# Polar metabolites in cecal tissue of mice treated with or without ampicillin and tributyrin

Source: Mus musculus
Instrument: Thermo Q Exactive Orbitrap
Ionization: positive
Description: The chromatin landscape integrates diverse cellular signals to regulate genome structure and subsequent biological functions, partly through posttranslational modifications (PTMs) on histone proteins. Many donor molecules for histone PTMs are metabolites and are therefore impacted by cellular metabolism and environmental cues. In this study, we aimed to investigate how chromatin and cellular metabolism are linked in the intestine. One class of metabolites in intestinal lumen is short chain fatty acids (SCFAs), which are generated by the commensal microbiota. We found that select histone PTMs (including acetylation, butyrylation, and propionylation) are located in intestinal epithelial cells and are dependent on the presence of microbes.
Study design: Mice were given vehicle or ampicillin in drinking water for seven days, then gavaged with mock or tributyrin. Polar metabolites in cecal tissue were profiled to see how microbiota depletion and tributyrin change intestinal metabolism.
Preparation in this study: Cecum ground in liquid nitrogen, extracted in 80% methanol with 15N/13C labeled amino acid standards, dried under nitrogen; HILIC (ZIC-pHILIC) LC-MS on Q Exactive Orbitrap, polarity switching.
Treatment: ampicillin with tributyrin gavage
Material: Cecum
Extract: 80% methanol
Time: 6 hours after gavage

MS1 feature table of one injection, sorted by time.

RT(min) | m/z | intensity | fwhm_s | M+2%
5.57 | 250.094 | 3.4e5 | 17 | -
5.57 | 160.043 | 2.6e5 | 20 | -
5.57 | 117.054 | 7.6e4 | 17 | -
5.57 | 208.097 | 6.5e4 | 22 | -
5.57 | 181.053 | 6.2e4 | 18 | -
5.57 | 151.062 | 5.7e4 | 17 | -
5.57 | 667.297 | 2.7e5 | 40 | -
5.57 | 619.287 | 5.1e4 | 18 | -
5.60 | 579.293 | 4.1e5 | 18 | -
5.60 | 597.303 | 3.7e5 | 20 | -
5.60 | 652.402 | 1.1e5 | 22 | -
5.60 | 520.509 | 5.9e4 | 60 | -
5.60 | 614.330 | 5.7e4 | 18 | -
5.63 | 407.239 | 8.6e4 | 26 | -
5.63 | 217.107 | 6.0e4 | 20 | -
5.63 | 524.298 | 3.3e5 | 24 | -
5.63 | 865.408 | 3.2e5 | 18 | 22
5.63 | 573.304 | 1.5e5 | 16 | -
5.63 | 447.129 | 6.2e4 | 15 | -
5.63 | 633.356 | 5.4e4 | 15 | -
5.66 | 324.138 | 1.4e5 | 27 | -
5.66 | 174.113 | 1.0e5 | 26 | -
5.66 | 217.155 | 9.5e4 | 18 | -
5.66 | 238.107 | 6.7e4 | 18 | -
5.66 | 207.138 | 5.1e4 | 22 | -
5.66 | 526.191 | 6.9e4 | 16 | -
5.66 | 538.319 | 5.8e4 | 13 | -
5.69 | 555.292 | 2.0e5 | 16 | -
5.69 | 522.283 | 5.5e4 | 24 | -
5.72 | 839.429 | 1.0e5 | 16 | -
5.72 | 665.281 | 8.0e4 | 24 | -
5.72 | 525.302 | 7.7e4 | 27 | -
5.75 | 362.254 | 1.7e5 | 16 | -
5.75 | 140.071 | 5.7e4 | 27 | -
5.75 | 687.407 | 1.2e5 | 20 | -
5.78 | 271.060 | 8.6e4 | 33 | -
5.78 | 252.123 | 5.4e4 | 18 | -
5.79 | 554.254 | 3.5e5 | 27 | -
5.79 | 483.275 | 1.6e5 | 24 | -
5.79 | 612.228 | 9.5e4 | 16 | -
5.79 | 583.352 | 8.5e4 | 26 | -
5.79 | 547.305 | 6.3e4 | 27 | -
5.79 | 828.396 | 5.2e4 | 16 | -
5.81 | 184.133 | 1.5e5 | 15 | -
5.81 | 202.144 | 1.3e5 | 16 | -
5.82 | 538.281 | 5.8e5 | 29 | -
5.82 | 619.362 | 4.6e5 | 20 | -
5.82 | 536.325 | 4.5e5 | 18 | -
5.82 | 733.376 | 1.5e5 | 18 | -
5.82 | 482.348 | 9.6e4 | 15 | -
5.84 | 335.022 | 5.1e5 | 13 | 4
5.84 | 196.076 | 4.2e5 | 20 | -
5.84 | 218.139 | 1.2e5 | 20 | -
5.84 | 255.065 | 1.1e5 | 11 | -
5.84 | 186.076 | 5.4e4 | 29 | -
5.85 | 686.404 | 2.4e5 | 22 | -
5.85 | 727.387 | 1.6e5 | 22 | -
5.85 | 501.286 | 8.3e4 | 20 | -
5.87 | 215.128 | 9.6e4 | 46 | -
5.87 | 164.092 | 7.2e4 | 18 | -
5.87 | 279.150 | 6.4e4 | 15 | -
5.88 | 530.278 | 6.3e4 | 26 | -
5.88 | 707.541 | 5.1e4 | 15 | -
5.90 | 275.142 | 1.8e5 | 15 | -
5.91 | 767.457 | 1.7e5 | 27 | -
5.91 | 475.325 | 1.5e5 | 9 | -
5.91 | 581.336 | 7.4e4 | 27 | -
5.91 | 453.344 | 6.1e4 | 66 | -
5.91 | 582.342 | 5.0e4 | 11 | -
5.94 | 517.134 | 2.7e5 | 13 | -
5.94 | 555.321 | 1.7e5 | 20 | -
5.94 | 478.262 | 1.5e5 | 37 | -
5.94 | 532.313 | 5.8e4 | 22 | -
5.96 | 218.085 | 5.9e5 | 37 | 5
5.96 | 162.058 | 5.3e5 | 18 | 5
5.96 | 166.065 | 1.6e5 | 15 | -
5.96 | 206.048 | 1.5e5 | 15 | -
5.96 | 222.092 | 1.5e5 | 35 | -
5.96 | 145.097 | 1.3e5 | 16 | -
5.96 | 186.113 | 1.1e5 | 27 | -
5.96 | 174.149 | 1.1e5 | 24 | -
5.96 | 332.243 | 9.4e4 | 16 | -
5.96 | 256.166 | 9.1e4 | 139 | -
5.96 | 352.152 | 7.9e4 | 28 | -
5.96 | 115.086 | 7.6e4 | 22 | -
5.96 | 72.976 | 6.7e4 | 15 | -
5.97 | 526.288 | 5.8e4 | 16 | -
5.99 | 97.065 | 4.4e5 | 27 | -
5.99 | 126.034 | 2.6e5 | 28 | -
5.99 | 248.132 | 1.5e5 | 13 | -
5.99 | 157.097 | 6.9e4 | 121 | -
5.99 | 237.123 | 6.0e4 | 22 | -
6.00 | 774.542 | 5.2e4 | 28 | -
6.02 | 256.077 | 1.2e5 | 13 | -
6.03 | 567.404 | 1.4e5 | 68 | -
6.03 | 639.192 | 5.3e4 | 18 | -
6.06 | 519.113 | 1.3e5 | 17 | -
6.06 | 743.436 | 8.9e4 | 68 | -
6.06 | 725.426 | 6.4e4 | 58 | -
6.08 | 314.181 | 1.0e5 | 15 | -
6.08 | 234.077 | 9.0e4 | 38 | -
6.08 | 176.092 | 5.9e4 | 22 | -
6.09 | 530.298 | 8.3e4 | 20 | -
6.09 | 497.276 | 5.7e4 | 77 | -
6.09 | 568.407 | 5.6e4 | 28 | -
6.09 | 761.447 | 5.6e4 | 68 | -
6.09 | 703.187 | 5.3e4 | 28 | -
6.11 | 174.022 | 1.4e5 | 18 | -
6.11 | 176.128 | 1.0e5 | 24 | -
6.12 | 600.373 | 7.8e4 | 20 | -
6.12 | 515.287 | 5.2e4 | 77 | -
6.15 | 278.223 | 7.6e4 | 64 | -
6.15 | 481.400 | 1.5e5 | 17 | -
6.15 | 482.404 | 8.2e4 | 22 | -
6.18 | 100.076 | 6.0e5 | 111 | -
6.18 | 132.102 | 3.1e5 | 13 | -
6.18 | 151.110 | 1.5e5 | 9 | -
6.18 | 158.098 | 1.5e5 | 7 | -
6.18 | 252.109 | 1.2e5 | 26 | -
6.18 | 111.055 | 1.2e5 | 181 | -
6.18 | 264.269 | 8.3e4 | 64 | -
6.18 | 210.087 | 7.5e4 | 113 | -
6.18 | 58.065 | 5.8e4 | 24 | -
6.18 | 176.109 | 5.7e4 | 6 | -
6.21 | 72.977 | 1.4e5 | 15 | -
6.21 | 300.121 | 1.2e5 | 19 | -
6.21 | 198.112 | 5.3e4 | 105 | -
6.21 | 496.273 | 1.9e5 | 94 | -
6.24 | 614.302 | 1.2e5 | 17 | 11
6.27 | 219.080 | 7.9e4 | 19 | -
6.30 | 338.342 | 1.6e5 | 130 | -
6.30 | 258.170 | 8.8e4 | 19 | -
6.31 | 456.332 | 1.7e5 | 19 | -
6.31 | 553.294 | 8.6e4 | 19 | -
6.33 | 350.117 | 1.3e5 | 21 | -
6.33 | 124.076 | 7.5e4 | 17 | -
6.33 | 417.118 | 5.7e4 | 13 | -
6.33 | 228.123 | 5.6e4 | 134 | -
6.34 | 797.467 | 6.5e5 | 34 | 13
6.34 | 574.352 | 1.9e5 | 34 | -
6.34 | 819.449 | 6.1e4 | 28 | -
6.37 | 243.134 | 1.3e5 | 23 | -
6.37 | 263.139 | 1.2e5 | 34 | -
6.37 | 279.134 | 8.3e4 | 32 | -
6.37 | 266.284 | 6.9e4 | 93 | -
6.37 | 556.342 | 3.1e5 | 30 | -
6.40 | 203.139 | 1.8e5 | 29 | -
6.40 | 176.038 | 1.0e5 | 23 | -
6.43 | 192.069 | 3.7e5 | 19 | -
6.43 | 144.066 | 1.5e5 | 23 | -
6.43 | 85.028 | 6.7e4 | 10 | -
6.46 | 72.977 | 9.4e4 | 8 | -
6.47 | 445.113 | 2.1e5 | 15 | -
6.47 | 572.337 | 2.0e5 | 38 | -
6.47 | 597.287 | 1.2e5 | 15 | 10
6.47 | 557.345 | 9.9e4 | 29 | -
6.47 | 464.284 | 6.9e4 | 15 | -
6.47 | 575.356 | 6.2e4 | 34 | -
6.50 | 554.326 | 3.1e5 | 29 | -
6.50 | 659.404 | 8.3e4 | 21 | -
6.50 | 562.250 | 5.8e4 | 17 | -
6.52 | 137.046 | 3.1e5 | 17 | -
6.56 | 99.055 | 2.7e5 | 30 | -
6.56 | 162.112 | 1.8e5 | 15 | -
6.56 | 144.102 | 1.7e5 | 25 | -
6.56 | 238.253 | 1.6e5 | 63 | -
6.56 | 241.155 | 1.3e5 | 134 | -
6.56 | 236.096 | 6.3e4 | 23 | -
6.56 | 532.294 | 6.8e5 | 29 | 4
6.56 | 519.113 | 1.4e5 | 17 | -
6.56 | 548.300 | 7.8e4 | 19 | -
6.59 | 81.045 | 1.0e5 | 19 | -
6.59 | 60.081 | 8.1e4 | 115 | -
6.62 | 158.081 | 1.0e5 | 87 | -
6.62 | 206.081 | 5.9e4 | 13 | -
6.62 | 114.055 | 5.8e4 | 81 | -
6.65 | 89.060 | 5.1e4 | 134 | -
6.66 | 528.310 | 6.4e5 | 27 | 3
6.66 | 546.322 | 3.5e5 | 30 | -
6.68 | 152.071 | 1.5e5 | 34 | -
6.68 | 239.102 | 1.4e5 | 15 | -
6.68 | 423.362 | 1.4e5 | 57 | -
6.68 | 191.164 | 1.3e5 | 103 | -
6.68 | 112.062 | 1.0e5 | 15 | -
6.68 | 256.077 | 9.6e4 | 17 | -
6.68 | 129.066 | 9.5e4 | 25 | -
6.68 | 306.148 | 8.4e4 | 17 | -
6.68 | 142.086 | 8.2e4 | 136 | -
6.68 | 154.061 | 8.1e4 | 15 | -
6.68 | 116.107 | 6.9e4 | 237 | -
6.68 | 221.102 | 5.7e4 | 21 | -
6.68 | 134.118 | 5.5e4 | 19 | -
6.71 | 276.196 | 3.5e5 | 138 | -
6.71 | 240.142 | 1.6e5 | 136 | -
6.71 | 304.212 | 1.5e5 | 17 | -
6.71 | 111.044 | 1.1e5 | 19 | -
6.71 | 286.103 | 6.3e4 | 15 | -
6.71 | 154.086 | 6.1e4 | 86 | -
6.71 | 107.070 | 5.4e4 | 59 | -
6.71 | 98.060 | 5.4e4 | 141 | -
